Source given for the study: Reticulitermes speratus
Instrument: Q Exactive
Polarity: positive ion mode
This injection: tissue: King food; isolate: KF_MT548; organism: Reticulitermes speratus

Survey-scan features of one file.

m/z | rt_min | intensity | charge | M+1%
304.3078 | 18.86 | 9.8e4 | - | -
287.1721 | 18.86 | 2.2e4 | - | -
614.4628 | 18.90 | 5.1e4 | - | -
314.9436 | 18.90 | 2.2e4 | - | -
635.3924 | 18.93 | 3.1e4 | - | -
619.4185 | 18.93 | 2.4e4 | - | -
597.4014 | 18.93 | 2.1e4 | - | -
304.3126 | 18.95 | 5.3e4 | - | -
388.8564 | 18.95 | 3.0e4 | - | -
304.1946 | 18.98 | 8.5e4 | - | -
304.1876 | 19.00 | 8.2e4 | 1 | 17
304.2928 | 19.00 | 4.2e4 | - | -
478.3533 | 19.00 | 2.1e4 | - | -
533.3410 | 19.03 | 3.5e4 | - | -
794.3253 | 19.03 | 2.1e4 | - | -
315.9962 | 19.07 | 3.0e4 | - | -
349.9471 | 19.07 | 2.5e4 | - | -
332.9107 | 19.07 | 2.3e4 | - | -
268.8546 | 19.10 | 1.0e5 | - | -
347.9461 | 19.10 | 9.7e4 | - | -
355.8766 | 19.10 | 8.6e4 | - | -
336.8428 | 19.10 | 8.4e4 | - | -
287.8886 | 19.10 | 7.5e4 | - | -
404.8167 | 19.10 | 7.2e4 | - | -
371.8503 | 19.10 | 6.4e4 | - | -
466.7996 | 19.10 | 5.3e4 | - | -
398.8118 | 19.10 | 5.0e4 | - | -
326.9202 | 19.10 | 3.9e4 | - | -
387.9515 | 19.10 | 3.7e4 | - | -
352.8159 | 19.10 | 3.5e4 | - | -
318.9433 | 19.10 | 3.4e4 | - | -
369.8081 | 19.10 | 3.3e4 | - | -
305.8988 | 19.10 | 3.1e4 | - | -
360.9544 | 19.10 | 2.7e4 | - | -
298.8782 | 19.10 | 2.6e4 | - | -
490.3179 | 19.13 | 2.6e4 | - | -
394.2166 | 19.18 | 6.9e4 | - | -
403.1550 | 19.18 | 2.7e4 | - | -
907.2607 | 19.18 | 2.5e4 | - | -
337.1670 | 19.18 | 2.5e4 | - | -
227.1638 | 19.18 | 2.2e4 | - | -
308.2940 | 19.21 | 1.0e5 | 1 | 21
376.1937 | 19.21 | 3.2e4 | - | -
487.1163 | 19.21 | 2.5e4 | - | -
478.1786 | 19.21 | 2.3e4 | - | -
468.4413 | 19.23 | 7.0e4 | 1 | 31
304.3042 | 19.26 | 9.6e4 | 1 | 14
404.1591 | 19.28 | 4.5e4 | - | -
297.0828 | 19.31 | 4.3e4 | - | -
414.8059 | 19.31 | 2.1e4 | - | -
507.2887 | 19.35 | 3.2e4 | - | -
544.3420 | 19.35 | 2.8e4 | - | -
453.2359 | 19.35 | 2.1e4 | - | -
431.2535 | 19.37 | 4.8e4 | - | -
305.2689 | 19.37 | 3.2e4 | - | -
223.1692 | 19.37 | 2.1e4 | - | -
415.2795 | 19.37 | 2.1e4 | - | -
304.2718 | 19.40 | 9.0e4 | - | -
305.2324 | 19.40 | 3.4e4 | - | -
438.3790 | 19.45 | 2.2e4 | - | -
360.9546 | 19.48 | 2.2e4 | - | -
304.1790 | 19.50 | 4.5e4 | - | -
381.8403 | 19.50 | 2.5e4 | - | -
631.4185 | 19.50 | 2.2e4 | - | -
287.2004 | 19.53 | 2.7e4 | - | -
256.2272 | 19.53 | 2.5e4 | - | -
332.9108 | 19.53 | 2.2e4 | - | -
626.4633 | 19.56 | 6.9e4 | - | -
304.3079 | 19.56 | 6.6e4 | - | -
647.3926 | 19.62 | 2.6e4 | - | -
359.9474 | 19.64 | 1.1e5 | - | -
377.0185 | 19.64 | 8.3e4 | - | -
453.7697 | 19.64 | 3.6e4 | - | -
468.3046 | 19.64 | 3.2e4 | 2 | 81
478.1785 | 19.64 | 3.1e4 | - | -
627.4663 | 19.64 | 2.9e4 | - | -
372.3474 | 19.64 | 2.8e4 | - | -
446.2912 | 19.66 | 2.5e4 | - | -
361.9125 | 19.66 | 2.2e4 | - | -
304.2006 | 19.69 | 4.9e4 | - | -
305.2324 | 19.72 | 4.2e4 | - | -
360.3107 | 19.72 | 2.3e4 | - | -
244.1908 | 19.75 | 6.7e4 | - | -
408.3087 | 19.75 | 6.0e4 | - | -
271.2267 | 19.75 | 4.9e4 | - | -
226.1801 | 19.75 | 4.8e4 | - | -
305.2686 | 19.75 | 2.7e4 | - | -
491.3744 | 19.75 | 2.4e4 | - | -
513.3873 | 19.75 | 2.3e4 | - | -
270.2426 | 19.75 | 2.3e4 | - | -
357.2359 | 19.78 | 2.3e4 | - | -
290.2307 | 19.80 | 2.1e4 | - | -
447.0999 | 19.83 | 3.4e4 | - | -
464.1261 | 19.85 | 8.3e4 | 1 | 34
469.3609 | 19.85 | 2.3e4 | - | -
305.2687 | 19.88 | 3.1e4 | - | -
423.7767 | 19.88 | 2.2e4 | - | -
287.2753 | 19.88 | 2.2e4 | - | -
254.8811 | 19.90 | 4.6e4 | - | -
323.9573 | 19.90 | 2.3e4 | - | -
256.8769 | 19.90 | 2.2e4 | - | -
274.8731 | 19.92 | 3.0e4 | - | -
437.7952 | 19.92 | 2.5e4 | - | -
315.9962 | 19.95 | 2.5e4 | - | -
344.2276 | 19.95 | 2.1e4 | - | -
285.2428 | 19.97 | 2.1e4 | - | -
304.1943 | 20.00 | 7.5e4 | - | -
301.2014 | 20.00 | 2.7e4 | - | -
427.3784 | 20.00 | 2.3e4 | - | -
320.8687 | 20.03 | 1.0e5 | - | -
304.2973 | 20.03 | 6.5e4 | - | -
510.3923 | 20.06 | 2.6e4 | - | -
304.3128 | 20.09 | 5.7e4 | - | -
365.8662 | 20.09 | 2.3e4 | - | -
337.8596 | 20.11 | 2.3e4 | - | -
397.8140 | 20.14 | 2.1e4 | - | -
385.3508 | 20.17 | 3.0e4 | - | -
256.9043 | 20.17 | 2.3e4 | - | -
281.1658 | 20.17 | 2.2e4 | - | -
379.2245 | 20.19 | 2.2e4 | - | -
304.3036 | 20.21 | 8.8e4 | - | -
341.2683 | 20.21 | 4.4e4 | - | -
393.0657 | 20.24 | 9.2e4 | - | -
377.0186 | 20.24 | 7.3e4 | - | -
317.9354 | 20.24 | 6.2e4 | - | -
304.2002 | 20.24 | 4.2e4 | - | -
675.2615 | 20.24 | 3.1e4 | - | -
309.8573 | 20.24 | 2.2e4 | - | -
384.3472 | 20.27 | 1.1e5 | - | -
637.3044 | 20.27 | 2.5e4 | - | -
287.2003 | 20.30 | 2.5e4 | - | -
413.3779 | 20.33 | 6.1e4 | - | -
338.3420 | 20.33 | 5.5e4 | 1 | 31
255.1590 | 20.36 | 2.1e4 | - | -
501.2362 | 20.42 | 6.3e4 | - | -
482.3159 | 20.42 | 6.3e4 | - | -
562.1959 | 20.42 | 6.1e4 | - | -
501.3464 | 20.42 | 5.5e4 | - | -
356.2792 | 20.42 | 4.0e4 | - | -
455.3409 | 20.42 | 3.6e4 | - | -
480.3901 | 20.42 | 3.0e4 | - | -
615.2191 | 20.42 | 2.5e4 | - | -
339.3257 | 20.46 | 1.1e5 | - | -
485.2619 | 20.46 | 1.1e5 | 1 | 19
487.3579 | 20.46 | 1.0e5 | 1 | 34
563.2047 | 20.46 | 8.2e4 | - | -
789.5713 | 20.46 | 7.5e4 | - | -
547.2310 | 20.46 | 7.5e4 | - | -
494.2086 | 20.46 | 7.4e4 | - | -
463.2690 | 20.46 | 7.0e4 | - | -
538.2934 | 20.46 | 6.0e4 | 1 | 39
357.3365 | 20.46 | 5.6e4 | - | -
512.3165 | 20.46 | 5.3e4 | - | -
436.3100 | 20.46 | 5.1e4 | - | -
611.2571 | 20.46 | 4.6e4 | - | -
441.2893 | 20.46 | 4.5e4 | - | -
497.3046 | 20.46 | 4.5e4 | - | -
579.1779 | 20.46 | 4.4e4 | - | -
565.2052 | 20.46 | 4.3e4 | - | -
496.3678 | 20.46 | 4.1e4 | - | -
469.2882 | 20.46 | 3.9e4 | - | -
578.1713 | 20.46 | 2.6e4 | - | -
451.2860 | 20.46 | 2.5e4 | - | -
422.3034 | 20.46 | 2.4e4 | - | -
647.1654 | 20.46 | 2.3e4 | - | -
363.1727 | 20.46 | 2.1e4 | - | -
531.2569 | 20.46 | 2.1e4 | - | -
305.2324 | 20.50 | 3.7e4 | - | -
631.1923 | 20.50 | 3.5e4 | - | -
533.3410 | 20.53 | 2.8e4 | - | -
236.1726 | 20.53 | 2.1e4 | - | -
374.3265 | 20.57 | 6.7e4 | - | -
676.2981 | 20.59 | 2.1e4 | - | -
339.1309 | 20.62 | 2.3e4 | - | -
420.8040 | 20.62 | 2.3e4 | - | -
466.8003 | 20.62 | 2.2e4 | - | -
468.3452 | 20.64 | 3.9e4 | - | -
304.2870 | 20.64 | 2.8e4 | - | -
350.9823 | 20.67 | 9.7e4 | - | -
359.9469 | 20.67 | 8.5e4 | - | -
393.0656 | 20.67 | 8.0e4 | - | -
373.9628 | 20.67 | 7.0e4 | - | -
317.9355 | 20.67 | 5.1e4 | - | -
334.9593 | 20.67 | 2.7e4 | - | -
346.0321 | 20.67 | 2.4e4 | - | -
288.9213 | 20.67 | 2.3e4 | - | -
309.8574 | 20.67 | 2.3e4 | - | -
354.9318 | 20.67 | 2.3e4 | - | -
314.9437 | 20.67 | 2.2e4 | - | -
326.3779 | 20.70 | 4.0e4 | - | -
312.3625 | 20.72 | 5.6e4 | - | -
341.3415 | 20.72 | 4.4e4 | - | -
334.3102 | 20.74 | 1.0e5 | - | -
343.1646 | 20.77 | 2.8e4 | - | -
388.2542 | 20.77 | 2.3e4 | - | -
304.1832 | 20.79 | 5.0e4 | - | -
304.1948 | 20.79 | 4.5e4 | - | -
372.8820 | 20.79 | 2.5e4 | - | -
408.3088 | 20.87 | 4.7e4 | - | -
226.1801 | 20.87 | 3.5e4 | - | -
271.2267 | 20.87 | 3.0e4 | - | -
304.1982 | 20.91 | 5.2e4 | - | -
305.2324 | 20.91 | 4.1e4 | - | -
386.3265 | 20.91 | 2.7e4 | - | -
251.0370 | 20.93 | 2.1e4 | - | -
304.2931 | 20.96 | 4.9e4 | - | -
304.2718 | 21.01 | 8.0e4 | - | -
220.9346 | 21.01 | 3.4e4 | - | -
318.1914 | 21.01 | 2.3e4 | - | -
582.4369 | 21.03 | 2.8e4 | - | -
533.3411 | 21.03 | 2.6e4 | - | -
349.9974 | 21.03 | 2.1e4 | - | -
587.3922 | 21.06 | 3.1e4 | - | -
287.2733 | 21.06 | 2.6e4 | - | -
312.9428 | 21.08 | 5.7e4 | - | -
603.3663 | 21.08 | 3.6e4 | - | -
347.9460 | 21.12 | 7.4e4 | - | -
355.8767 | 21.12 | 6.4e4 | - | -
332.9596 | 21.12 | 5.0e4 | - | -
398.8114 | 21.12 | 4.4e4 | - | -
387.9517 | 21.12 | 4.3e4 | - | -
287.8885 | 21.12 | 4.2e4 | - | -
466.7998 | 21.12 | 3.5e4 | - | -
626.4625 | 21.12 | 3.4e4 | - | -
369.9285 | 21.12 | 3.0e4 | - | -
341.3415 | 21.12 | 2.9e4 | - | -
450.8263 | 21.12 | 2.8e4 | - | -
318.9429 | 21.12 | 2.4e4 | - | -
332.9110 | 21.12 | 2.2e4 | - | -
334.3101 | 21.16 | 6.5e4 | - | -
304.3109 | 21.19 | 6.4e4 | - | -
414.1730 | 21.19 | 2.9e4 | - | -
246.1015 | 21.21 | 8.9e4 | 1 | 14
304.2820 | 21.21 | 4.4e4 | - | -
304.1938 | 21.27 | 9.1e4 | 1 | 22
304.2977 | 21.27 | 4.6e4 | - | -
287.1714 | 21.27 | 2.3e4 | - | -
338.0087 | 21.27 | 2.2e4 | - | -
287.2083 | 21.30 | 3.3e4 | - | -
527.8594 | 21.30 | 2.5e4 | - | -
836.2380 | 21.30 | 2.1e4 | - | -
304.2869 | 21.32 | 3.4e4 | - | -
490.3172 | 21.32 | 2.6e4 | - | -
300.2024 | 21.32 | 2.1e4 | - | -
339.1310 | 21.37 | 2.2e4 | - | -
281.0998 | 21.37 | 2.1e4 | - | -
304.3065 | 21.43 | 1.1e5 | - | -
328.9150 | 21.43 | 7.8e4 | - | -
287.8884 | 21.43 | 2.8e4 | - | -
287.2755 | 21.43 | 2.6e4 | - | -
379.2491 | 21.45 | 2.6e4 | - | -
279.2318 | 21.48 | 2.2e4 | - | -
479.0901 | 21.48 | 2.1e4 | - | -
478.1784 | 21.48 | 2.1e4 | - | -
393.2198 | 21.50 | 6.3e4 | - | -
334.3103 | 21.50 | 3.8e4 | - | -
444.4048 | 21.50 | 2.4e4 | - | -
447.1417 | 21.50 | 2.2e4 | - | -
454.1784 | 21.50 | 2.2e4 | - | -
570.4579 | 21.50 | 2.1e4 | - | -
304.3127 | 21.53 | 6.3e4 | - | -
452.2697 | 21.53 | 4.8e4 | - | -
555.8545 | 21.53 | 4.8e4 | - | -
447.3265 | 21.53 | 4.5e4 | - | -
395.2204 | 21.53 | 4.3e4 | - | -
527.8592 | 21.53 | 4.0e4 | - | -
343.3569 | 21.53 | 3.9e4 | - | -
463.1159 | 21.53 | 3.2e4 | - | -
287.1666 | 21.53 | 2.7e4 | - | -
290.2305 | 21.53 | 2.2e4 | - | -
571.2254 | 21.53 | 2.2e4 | - | -
777.4808 | 21.56 | 2.9e4 | - | -
335.2215 | 21.60 | 2.2e4 | - | -
360.3108 | 21.62 | 2.4e4 | - | -
349.9974 | 21.62 | 2.2e4 | - | -
304.2629 | 21.65 | 1.1e5 | - | -
304.2925 | 21.67 | 4.9e4 | - | -
355.3209 | 21.67 | 3.0e4 | - | -
343.1646 | 21.67 | 2.8e4 | - | -
304.3189 | 21.67 | 2.3e4 | - | -
466.8002 | 21.70 | 2.3e4 | - | -
450.8260 | 21.73 | 2.2e4 | - | -
323.9576 | 21.73 | 2.1e4 | - | -
422.2900 | 21.75 | 2.3e4 | - | -
361.9126 | 21.78 | 2.7e4 | - | -
342.8612 | 21.78 | 2.3e4 | - | -
346.0320 | 21.80 | 2.5e4 | - | -
304.2770 | 21.82 | 6.0e4 | - | -
717.4589 | 21.82 | 5.5e4 | 1 | 28
439.3573 | 21.82 | 3.2e4 | - | -
373.9010 | 21.82 | 2.7e4 | - | -
344.2275 | 21.82 | 2.2e4 | - | -
610.4683 | 21.84 | 4.1e4 | - | -
441.8886 | 21.88 | 2.8e4 | - | -
698.2560 | 21.88 | 2.1e4 | - | -
287.1708 | 21.90 | 2.3e4 | - | -
287.2003 | 21.90 | 2.3e4 | - | -
287.2765 | 21.90 | 2.3e4 | - | -
269.1750 | 21.90 | 2.1e4 | - | -
647.3924 | 21.92 | 7.4e4 | 1 | 37
631.4188 | 21.92 | 4.7e4 | 1 | 51
345.0179 | 21.92 | 2.5e4 | - | -
354.8158 | 21.92 | 2.1e4 | - | -
689.2013 | 21.95 | 2.3e4 | - | -
703.5080 | 21.95 | 2.3e4 | - | -
533.3411 | 21.97 | 3.1e4 | - | -
908.2595 | 22.02 | 2.7e4 | - | -
361.9126 | 22.02 | 2.3e4 | - | -
304.2000 | 22.06 | 5.1e4 | - | -
350.9821 | 22.08 | 1.0e5 | - | -
393.0656 | 22.08 | 1.0e5 | - | -
359.9469 | 22.08 | 8.9e4 | - | -
373.9628 | 22.08 | 7.6e4 | - | -
364.9863 | 22.08 | 6.9e4 | - | -
392.9938 | 22.08 | 6.4e4 | - | -
359.9933 | 22.08 | 5.3e4 | - | -
228.0075 | 22.08 | 3.1e4 | - | -
490.3173 | 22.08 | 3.0e4 | - | -
334.9593 | 22.08 | 2.6e4 | - | -
423.7767 | 22.11 | 2.4e4 | - | -
681.4950 | 22.14 | 5.2e4 | 2 | 50
357.9274 | 22.14 | 2.5e4 | - | -
327.3365 | 22.17 | 6.2e4 | - | -
423.2752 | 22.20 | 5.7e4 | - | -
346.0320 | 22.20 | 2.5e4 | - | -
374.3265 | 22.20 | 2.2e4 | - | -
438.3791 | 22.20 | 2.1e4 | - | -
287.2083 | 22.23 | 4.2e4 | - | -
472.8179 | 22.23 | 2.2e4 | - | -
596.4527 | 22.28 | 1.1e5 | 1 | 48
601.4077 | 22.28 | 9.9e4 | 1 | 39
437.2587 | 22.28 | 9.4e4 | 1 | 27
378.2092 | 22.28 | 7.4e4 | - | -
399.3621 | 22.28 | 5.4e4 | 1 | 40
380.2094 | 22.28 | 4.9e4 | - | -
480.1940 | 22.28 | 4.2e4 | - | -
473.3422 | 22.28 | 4.1e4 | - | -
489.1316 | 22.28 | 3.4e4 | - | -
505.1057 | 22.28 | 3.4e4 | - | -
396.2321 | 22.28 | 3.4e4 | - | -
473.1581 | 22.28 | 3.2e4 | - | -
548.1813 | 22.28 | 2.9e4 | - | -
659.4814 | 22.30 | 4.5e4 | 2 | 73
511.8297 | 22.30 | 4.3e4 | - | -
304.3226 | 22.30 | 3.0e4 | - | -
421.1444 | 22.30 | 2.6e4 | - | -
466.1425 | 22.30 | 2.5e4 | - | -
321.1668 | 22.30 | 2.5e4 | - | -
304.2870 | 22.33 | 3.7e4 | - | -
637.4688 | 22.42 | 6.2e4 | 2 | 65
400.8118 | 22.42 | 2.2e4 | - | -
345.0179 | 22.42 | 2.2e4 | - | -
421.8205 | 22.42 | 2.2e4 | - | -
378.9779 | 22.45 | 7.5e4 | - | -
397.8142 | 22.45 | 2.1e4 | - | -
615.4553 | 22.48 | 8.3e4 | - | -
570.4578 | 22.48 | 2.2e4 | - | -
794.3249 | 22.48 | 2.1e4 | - | -
305.2689 | 22.51 | 3.8e4 | - | -
302.9725 | 22.53 | 2.1e4 | - | -
615.9574 | 22.56 | 5.4e4 | 2 | 65
326.8867 | 22.56 | 2.6e4 | - | -
288.9213 | 22.56 | 2.5e4 | - | -
318.2633 | 22.56 | 2.3e4 | - | -
533.3410 | 22.59 | 3.2e4 | - | -
420.8038 | 22.59 | 2.4e4 | - | -
697.2273 | 22.59 | 2.4e4 | - | -
366.8650 | 22.59 | 2.2e4 | - | -
482.4056 | 22.61 | 2.4e4 | - | -
499.2050 | 22.61 | 2.1e4 | - | -
328.9148 | 22.64 | 9.1e4 | - | -
304.3122 | 22.64 | 5.6e4 | - | -
398.8115 | 22.64 | 4.0e4 | - | -
232.1543 | 22.64 | 2.5e4 | - | -
287.8885 | 22.64 | 2.5e4 | - | -
287.1704 | 22.64 | 2.4e4 | - | -
466.8003 | 22.64 | 2.4e4 | - | -
385.7828 | 22.64 | 2.2e4 | - | -
761.4850 | 22.66 | 8.0e4 | 1 | 53
287.2004 | 22.66 | 2.7e4 | - | -
593.4426 | 22.70 | 7.8e4 | 2 | 69
372.8822 | 22.70 | 2.9e4 | - | -
238.9074 | 22.70 | 2.4e4 | - | -
369.8080 | 22.70 | 2.4e4 | - | -
287.2777 | 22.70 | 2.4e4 | - | -
478.1782 | 22.73 | 3.0e4 | - | -
379.2491 | 22.73 | 2.7e4 | - | -
456.8443 | 22.73 | 2.3e4 | - | -
260.1491 | 22.73 | 2.2e4 | - | -
241.1797 | 22.73 | 2.2e4 | - | -
318.1537 | 22.76 | 2.2e4 | - | -
444.4048 | 22.79 | 2.6e4 | - | -
340.8381 | 22.81 | 2.2e4 | - | -
609.3889 | 22.81 | 2.1e4 | - | -
343.1646 | 22.84 | 2.5e4 | - | -
527.8592 | 22.87 | 1.1e5 | - | -
378.9779 | 22.87 | 9.5e4 | - | -
571.4294 | 22.87 | 7.5e4 | 1 | 28
373.9631 | 22.87 | 6.5e4 | - | -
350.9820 | 22.87 | 5.0e4 | - | -
